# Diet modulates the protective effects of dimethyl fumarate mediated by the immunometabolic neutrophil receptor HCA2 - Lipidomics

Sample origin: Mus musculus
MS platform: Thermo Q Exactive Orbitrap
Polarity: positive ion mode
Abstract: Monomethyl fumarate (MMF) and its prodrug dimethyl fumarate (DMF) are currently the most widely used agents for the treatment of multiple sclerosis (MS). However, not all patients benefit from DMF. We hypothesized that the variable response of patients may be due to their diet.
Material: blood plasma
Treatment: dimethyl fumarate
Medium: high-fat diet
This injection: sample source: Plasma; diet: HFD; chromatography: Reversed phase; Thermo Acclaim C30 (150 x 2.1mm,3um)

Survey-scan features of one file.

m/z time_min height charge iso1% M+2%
1340.217 22.07 9.6e5 - - -
1017.883 22.07 8.1e5 - - -
973.856 22.07 7.6e5 - - -
1322.174 22.07 7.4e5 - - -
948.896 22.12 6.6e6 1 63 -
974.912 22.12 6.6e6 1 68 -
970.917 22.12 4.3e6 1 63 -
1000.927 22.12 4.0e6 1 76 -
860.844 22.12 3.8e6 1 63 -
922.881 22.12 3.4e6 1 61 21
645.619 22.12 3.4e6 1 51 -
834.828 22.12 2.9e6 1 59 -
397.383 22.12 2.4e6 - - -
865.800 22.12 1.3e6 1 65 -
839.784 22.12 1.2e6 - - -
975.872 22.12 1.2e6 - - -
953.852 22.12 1.1e6 1 61 -
947.840 22.12 9.9e5 1 60 -
901.860 22.12 9.4e5 1 55 -
535.545 22.12 7.5e5 - - -
928.878 22.12 6.1e5 - - -
1026.944 22.12 5.3e5 1 89 -
383.332 22.12 5.2e5 - - -
563.577 22.12 4.4e5 - - -
619.603 22.17 1.1e7 1 45 -
944.902 22.17 1.0e7 1 66 -
897.826 22.17 8.2e6 1 61 -
949.857 22.17 4.7e6 1 66 -
979.868 22.17 1.2e6 1 63 -
1005.883 22.17 6.7e5 - - -
923.842 22.22 7.7e6 1 66 -
621.619 22.22 5.3e6 1 47 11
866.856 22.22 4.5e6 - - -
1040.960 22.22 1.0e6 1 78 -
874.860 22.22 9.1e5 - - -
848.845 22.22 9.1e5 1 54 -
944.849 22.22 5.3e5 - - -
853.802 22.22 5.2e5 - - -
879.817 22.22 4.6e5 1 73 -
1045.917 22.22 3.0e5 - - -
900.875 22.22 2.9e5 - - -
623.579 22.22 2.6e5 - - -
1014.945 22.27 6.6e6 1 69 -
967.869 22.27 4.5e6 1 61 19
993.884 22.27 4.4e6 1 66 -
1019.900 22.27 1.7e6 1 60 -
1354.238 22.27 1.5e6 1 91 48
941.854 22.27 1.5e6 - - -
1066.977 22.27 1.5e6 1 71 -
701.622 22.27 8.6e5 1 59 -
689.646 22.27 7.4e5 - - -
1369.258 22.27 2.1e5 - - -
1980.837 22.31 9.6e6 1 138 104
1975.885 22.31 8.4e6 1 137 99
936.898 22.31 6.1e6 1 65 22
1306.244 22.31 5.1e6 - - -
670.651 22.31 5.1e6 1 48 -
675.606 22.31 3.1e6 1 48 -
1350.286 22.31 2.0e6 1 55 20
1974.875 22.31 1.1e6 - - -
906.887 22.31 1.1e6 1 72 -
1979.813 22.31 1.0e6 - - -
1948.860 22.31 9.8e5 1 72 -
996.934 22.31 8.1e5 1 72 -
2006.848 22.31 7.4e5 1 128 88
911.843 22.31 7.3e5 1 61 -
958.920 22.31 6.6e5 1 58 -
633.617 22.31 4.8e5 - - -
937.858 22.31 4.2e5 1 68 -
1001.889 22.31 2.6e5 1 69 -
339.155 22.31 2.2e5 - - -
691.659 22.31 2.0e5 - - -
1363.294 22.31 1.9e5 - - -
1263.191 22.36 9.5e6 1 98 48
673.652 22.36 1.6e6 1 54 -
862.861 22.36 1.4e6 1 63 19
888.877 22.36 1.2e6 1 58 -
1268.147 22.36 1.0e6 1 91 -
932.904 22.36 1.0e6 1 60 -
607.604 22.36 8.6e5 1 51 -
880.872 22.36 7.3e5 - - -
1348.192 22.36 6.7e5 1 98 64
885.827 22.36 5.3e5 - - -
1054.977 22.36 4.8e5 1 63 -
635.636 22.36 3.9e5 - - -
914.896 22.36 3.1e5 - - -
1994.851 22.36 2.9e5 1 154 -
1092.992 22.36 2.6e5 1 70 -
947.869 22.36 1.9e5 - - -
946.920 22.41 4.6e6 1 67 -
647.636 22.41 3.9e6 1 48 -
972.936 22.41 2.9e6 1 64 -
976.929 22.41 2.1e6 1 62 22
1002.945 22.41 1.8e6 1 67 -
950.914 22.41 1.5e6 1 59 20
1028.961 22.41 8.1e5 1 75 -
1080.997 22.41 7.6e5 1 65 -
867.817 22.41 6.5e5 1 64 -
981.883 22.41 5.4e5 - - -
836.846 22.41 5.3e5 - - -
